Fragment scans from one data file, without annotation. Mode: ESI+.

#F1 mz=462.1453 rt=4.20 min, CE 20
TALL: 286.1108, 462.1427
MEDIUM: 284.0021, 327.9928, 271.0747, 374.9859
SHORT: 182.0270, 250.0896, 208.0428

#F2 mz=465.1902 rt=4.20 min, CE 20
TALL: 271.0749
MEDIUM: 182.0271, 324.9948, 291.0420, 225.0693
SHORT: 254.0483, 327.0329, 333.0507, 421.9572, 385.9973, 147.0762, 383.3396, 198.0236, 313.0105, 196.1725, 298.7978

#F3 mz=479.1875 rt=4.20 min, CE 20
TALL: 320.0970
MEDIUM: 188.0548
SHORT: 127.0869, 261.0306, 336.1441, 146.9523, 211.0051, 358.0739, 359.9989, 108.0534, 449.9921, 166.0728, 460.0045, 203.2458

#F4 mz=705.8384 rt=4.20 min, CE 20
TALL: 614.7769, 74.0602, 312.9470
MEDIUM: 404.0106, 178.2272, 360.9689, 486.8649, 452.0312, 505.9091, 596.7654, 325.1258
SHORT: 326.9926, 285.7434, 406.8009, 374.6572, 428.0450, 277.7896, 265.9440, 441.0695, 518.8887, 69.1006, 554.6101, 271.0762, 653.9622, 177.8749, 360.4460, 56.0495

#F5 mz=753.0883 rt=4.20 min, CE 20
TALL: 579.0902
MEDIUM: 492.0578, 327.0327, 309.0222, 490.0433, 271.0754, 711.9558
SHORT: 204.8300, 389.4213, 73.9901, 559.4423, 114.0617, 243.1007, 162.9363, 168.8569, 706.4442, 251.9733

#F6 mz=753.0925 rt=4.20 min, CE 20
TALL: 579.0898
MEDIUM: 309.0221, 327.0327, 492.0566, 178.2262, 483.0213
SHORT: 586.1590, 277.7078, 666.4225, 271.0759, 516.0666, 641.4614, 169.1959, 490.0435, 379.8437, 621.8116, 345.8631, 282.0277, 318.2780, 158.8632, 204.7715, 300.7776, 404.2386, 380.6618

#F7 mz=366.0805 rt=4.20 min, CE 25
TALL: 190.0480
SHORT: 366.0823, 138.0553, 190.0868

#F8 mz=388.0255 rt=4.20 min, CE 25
TALL: 258.9712, 284.0029, 240.9606
MEDIUM: 327.9933, 212.0918, 276.9820, 152.0710
SHORT: 211.1076, 212.1031, 310.9704, 197.0924, 212.1286, 198.0958, 191.0654, 205.9782, 268.9547, 257.9730, 117.0849, 272.9874

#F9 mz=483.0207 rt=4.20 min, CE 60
TALL: 240.0003, 258.0109
MEDIUM: 116.0021, 134.0126, 221.9898, 97.9916, 264.0005, 208.0281, 282.0110
SHORT: 226.0388, 272.0265, 310.0064, 56.9649

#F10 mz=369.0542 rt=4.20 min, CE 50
TALL: 240.0003, 258.0109
MEDIUM: 116.0021, 134.0127, 221.9898, 97.9916, 215.9522
SHORT: 208.0286, 230.9763, 193.0972, 310.0059, 254.0161, 84.0808

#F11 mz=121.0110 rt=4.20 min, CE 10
TALL: 121.0110
SHORT: 61.0399, 95.0495

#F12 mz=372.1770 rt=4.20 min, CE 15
TALL: 196.1447
MEDIUM: 372.1771

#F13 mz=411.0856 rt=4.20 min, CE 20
TALL: 235.0538, 411.0859

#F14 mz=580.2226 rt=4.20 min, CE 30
TALL: 434.1639, 580.2217
SHORT: 388.1223, 309.0225, 377.1432

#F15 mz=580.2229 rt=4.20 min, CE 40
TALL: 434.1638
MEDIUM: 232.0093, 240.0002, 258.0109, 309.0226, 178.2279, 231.0844, 327.0323, 241.0038
SHORT: 388.1224, 571.7586, 244.0787, 129.1320, 313.0694, 231.9271, 81.9100, 259.1467, 80.0066, 54.0260

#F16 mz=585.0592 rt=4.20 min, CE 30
TALL: 452.0217
MEDIUM: 343.0231, 317.9914, 405.0231, 470.0313, 387.0122, 359.0187, 429.0051, 539.0538, 498.0267, 367.0540, 271.0744, 361.0334, 456.0159, 443.0198, 208.0424, 182.0265
SHORT: 303.1052, 466.0394, 305.0850, 451.9850, 392.9837, 315.0387, 173.0433, 333.0360, 480.0177, 207.0592, 386.0251

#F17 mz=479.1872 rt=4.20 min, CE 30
TALL: 320.0973, 188.0546
MEDIUM: 166.0733, 216.0369
SHORT: 415.3840, 65.9161, 291.0135, 74.0596, 384.9970, 470.0345, 296.7379, 367.2851, 111.0685, 178.2148, 360.6726, 415.8067, 279.1578

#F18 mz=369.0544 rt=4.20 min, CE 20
TALL: 327.0324, 309.0219
MEDIUM: 193.0472, 240.0004
SHORT: 258.9708, 284.0029, 258.0110, 193.0972, 369.0537, 310.0057

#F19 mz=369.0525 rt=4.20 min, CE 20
TALL: 327.0323, 309.0218
MEDIUM: 193.0972, 207.0166, 284.0023, 258.9703, 193.0476, 327.0776
SHORT: 240.0000, 253.0007, 327.9937, 240.9603, 369.0533, 264.9830, 213.0071, 193.0605, 195.0145, 177.0543, 136.0755

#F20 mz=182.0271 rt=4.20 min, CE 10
TALL: 140.0166
MEDIUM: 182.0274

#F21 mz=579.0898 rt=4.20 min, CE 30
TALL: 327.0325, 309.0219
MEDIUM: 240.0004, 258.0110
SHORT: 490.0419, 310.0059, 291.9955

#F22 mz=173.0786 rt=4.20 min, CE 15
TALL: 173.0786
SHORT: 149.9406, 131.9300, 149.9614, 87.9685, 155.0704

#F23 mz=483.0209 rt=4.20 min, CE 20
TALL: 327.0326, 309.0220
MEDIUM: 437.9994, 483.0208, 386.0373, 456.0101
SHORT: 406.9896, 404.0479, 388.9789

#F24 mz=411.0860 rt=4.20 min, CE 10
TALL: 411.0859
MEDIUM: 235.0537

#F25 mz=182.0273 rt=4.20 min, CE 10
TALL: 140.0168
MEDIUM: 182.0277

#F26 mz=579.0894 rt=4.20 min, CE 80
TALL: 116.0021, 134.0126, 240.0003, 97.9915, 258.0109
MEDIUM: 56.9650, 221.9897, 208.0282, 198.9738, 152.0232
SHORT: 180.9632, 128.9861, 213.9847, 146.9966

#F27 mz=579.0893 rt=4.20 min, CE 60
TALL: 240.0003, 258.0109
MEDIUM: 116.0021, 134.0126, 221.9897, 97.9915
SHORT: 208.0282, 310.0058, 291.9953, 254.0160

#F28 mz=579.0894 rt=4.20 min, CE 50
TALL: 240.0001, 258.0106
MEDIUM: 221.9895, 327.0322, 309.0217, 310.0056, 291.9950
SHORT: 116.0018, 134.0122, 266.0158, 284.0262, 254.0158, 97.9912

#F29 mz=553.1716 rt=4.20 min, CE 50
TALL: 151.0616
MEDIUM: 240.0002, 258.0108
SHORT: 140.0166, 309.0223, 137.0459, 327.0332

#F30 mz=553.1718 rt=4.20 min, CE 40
TALL: 151.0616
MEDIUM: 327.0323, 240.0005, 309.0220, 258.0111
SHORT: 182.0272, 140.0165

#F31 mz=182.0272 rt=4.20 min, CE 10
TALL: 140.0167
MEDIUM: 182.0275

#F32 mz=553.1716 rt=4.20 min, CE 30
TALL: 151.0616
MEDIUM: 309.0220, 327.0319
SHORT: 182.0274, 271.0754

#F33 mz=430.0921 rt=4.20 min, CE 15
TALL: 254.0598
SHORT: 298.1150

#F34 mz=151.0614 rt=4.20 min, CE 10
TALL: 151.0615

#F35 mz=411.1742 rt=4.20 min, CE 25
TALL: 166.0726
MEDIUM: 236.0356, 235.1075, 230.0776, 298.1155, 235.0802, 285.0290
SHORT: 234.0767, 136.0759, 235.0583, 182.0817, 185.0558, 115.0503, 330.1096

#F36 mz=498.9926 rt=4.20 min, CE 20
TALL: 324.9942
MEDIUM: 255.9727
SHORT: 281.0044, 237.9619

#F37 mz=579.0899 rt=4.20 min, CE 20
TALL: 327.0326, 579.0896, 309.0220, 492.0576
MEDIUM: 490.0419

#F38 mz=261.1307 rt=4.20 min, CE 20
TALL: 261.1310

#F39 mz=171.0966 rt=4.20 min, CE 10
TALL: 171.0966
SHORT: 148.9770, 130.9665, 136.0756, 95.0126

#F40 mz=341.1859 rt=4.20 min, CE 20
TALL: 341.1860
SHORT: 317.8647, 323.1755

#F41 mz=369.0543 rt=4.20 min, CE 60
TALL: 240.0003, 116.0021, 134.0126, 258.0109, 97.9915
MEDIUM: 221.9898, 215.9519, 208.0281, 56.9649, 152.0231, 193.0971
SHORT: 70.0651, 198.9735, 84.0808, 128.9857, 226.0388, 146.9966, 254.0159

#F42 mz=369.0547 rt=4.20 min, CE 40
TALL: 240.0004, 258.0110
MEDIUM: 221.9899, 310.0060, 327.0326, 309.0220, 291.9952, 258.9712
SHORT: 116.0022, 193.0973, 284.0272, 266.0161, 134.0126, 230.9760

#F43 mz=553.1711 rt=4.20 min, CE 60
TALL: 151.0616
MEDIUM: 240.0003, 258.0109, 140.0165
SHORT: 110.0350, 134.0126, 116.0020

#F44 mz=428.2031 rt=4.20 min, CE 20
TALL: 169.1338, 428.2030
MEDIUM: 100.0760
SHORT: 328.1870

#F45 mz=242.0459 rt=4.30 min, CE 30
TALL: 152.0313, 195.0761, 108.0412
MEDIUM: 181.0603, 135.0546, 197.0917, 177.0654, 109.0389, 196.0797, 168.0525, 149.0704, 163.0498, 107.0596, 205.0606, 137.0704, 125.0703, 153.0653
SHORT: 223.0711, 151.0498, 139.9816, 201.0070, 193.0605, 190.9530, 110.0205, 101.9754, 114.0656, 196.0962, 61.0274

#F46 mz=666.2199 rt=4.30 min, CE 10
TALL: 384.1231, 283.1038
MEDIUM: 151.0619, 367.0959, 340.1325
SHORT: 248.0473, 513.1547, 177.9576, 572.4924, 518.8157, 494.5013, 182.8452, 304.8527, 487.3427, 178.2118, 390.9580

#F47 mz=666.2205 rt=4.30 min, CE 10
TALL: 384.1227, 283.1041, 151.0618
MEDIUM: 367.0981, 323.1077, 178.2145
SHORT: 550.5380, 523.5455, 294.1699, 572.8472, 154.1644, 593.5146, 78.0318, 323.9567, 339.7451, 95.0675, 654.2786, 369.0540, 581.4307, 601.1504, 146.1560, 647.9124, 633.7868

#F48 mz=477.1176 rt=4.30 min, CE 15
TALL: 301.0854
MEDIUM: 477.1183, 284.0590, 212.0378, 238.0532
SHORT: 218.9702

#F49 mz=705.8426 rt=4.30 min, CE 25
TALL: 614.7773, 74.0604, 312.9474
MEDIUM: 486.8659, 360.9687, 404.0110, 385.8410, 512.7461, 414.8436, 203.0690, 452.0339, 271.0750, 174.0390, 330.9599, 384.8319, 428.8619, 431.8203, 450.7244, 515.1318
SHORT: 249.2552, 614.7194, 111.9123, 189.8028, 166.0726, 96.0803, 177.7809, 261.2787, 180.0284

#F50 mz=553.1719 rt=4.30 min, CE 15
TALL: 151.0618, 283.1045
MEDIUM: 271.0754, 433.0667
SHORT: 360.8915, 181.8203, 350.0857, 296.7228, 349.6685, 398.0504, 236.9433, 433.6630, 462.8883, 382.7375, 380.9714, 138.9402

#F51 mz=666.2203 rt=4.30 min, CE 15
TALL: 151.0619, 384.1232, 367.0966, 323.1068
MEDIUM: 283.1042, 340.1328, 235.1247, 599.3724, 261.2349, 165.8174, 279.2816, 119.8936, 562.4347, 100.0684
SHORT: 194.0022, 428.2463

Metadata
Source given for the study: Homo sapiens
Project: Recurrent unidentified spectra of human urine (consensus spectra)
